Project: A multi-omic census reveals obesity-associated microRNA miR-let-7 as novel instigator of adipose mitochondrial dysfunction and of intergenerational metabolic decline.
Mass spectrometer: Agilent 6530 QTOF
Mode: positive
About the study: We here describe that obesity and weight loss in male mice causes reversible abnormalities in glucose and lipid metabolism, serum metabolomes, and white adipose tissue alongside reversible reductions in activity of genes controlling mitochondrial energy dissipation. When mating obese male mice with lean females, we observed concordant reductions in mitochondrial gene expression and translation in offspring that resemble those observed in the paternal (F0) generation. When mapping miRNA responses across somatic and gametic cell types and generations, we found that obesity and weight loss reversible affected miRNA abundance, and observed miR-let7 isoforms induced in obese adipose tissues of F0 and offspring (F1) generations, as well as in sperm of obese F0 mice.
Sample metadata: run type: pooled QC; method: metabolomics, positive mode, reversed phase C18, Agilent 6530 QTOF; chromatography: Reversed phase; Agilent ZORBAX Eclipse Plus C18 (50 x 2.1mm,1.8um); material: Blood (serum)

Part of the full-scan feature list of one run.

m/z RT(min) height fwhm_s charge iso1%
685.4427 8.88 7.8e2 4 - -
305.1642 8.88 6.7e2 3 - -
759.2188 8.88 6.4e2 2 - -
567.2982 8.88 5.8e2 4 - -
873.6222 8.88 1.1e3 13 - -
341.2614 8.88 9.0e2 4 - -
556.4242 8.88 8.1e2 4 - -
1006.7385 8.88 8.0e2 21 - -
226.1144 8.88 7.4e2 6 - -
717.1233 8.88 7.3e2 46 - -
335.2174 8.88 6.8e2 3 - -
157.1008 8.88 6.3e2 6 - -
896.4743 8.88 5.1e2 2 - -
936.7520 8.88 5.0e2 3 - -
767.5287 8.90 1.2e3 39 - -
433.5573 8.90 9.9e2 5 - -
922.7910 8.90 9.3e2 14 - -
251.1852 8.90 6.4e2 4 - -
328.1982 8.90 5.5e2 6 - -
260.1643 8.90 5.2e2 14 - -
634.4609 8.91 1.2e3 9 - -
392.2850 8.91 1.1e3 4 - -
469.3174 8.91 8.6e2 3 - -
635.3141 8.91 5.7e2 9 - -
601.4417 8.91 5.7e2 9 - -
406.9500 8.91 5.4e2 25 - -
634.4513 8.92 1.6e3 47 - -
633.4492 8.92 8.8e2 2 - -
143.1268 8.92 8.1e2 4 - -
279.1591 8.92 7.8e2 10 - -
434.4912 8.92 7.6e2 3 - -
438.3733 8.92 7.2e2 2 - -
472.2874 8.92 6.7e2 3 - -
806.4627 8.92 6.4e2 6 - -
270.9781 8.92 1.3e3 35 - -
418.3065 8.92 1.1e3 11 - -
664.4529 8.92 1.1e3 31 1 42
450.3186 8.92 8.6e2 18 - -
99.9700 8.92 8.2e2 25 - -
80.9471 8.92 8.1e2 7 - -
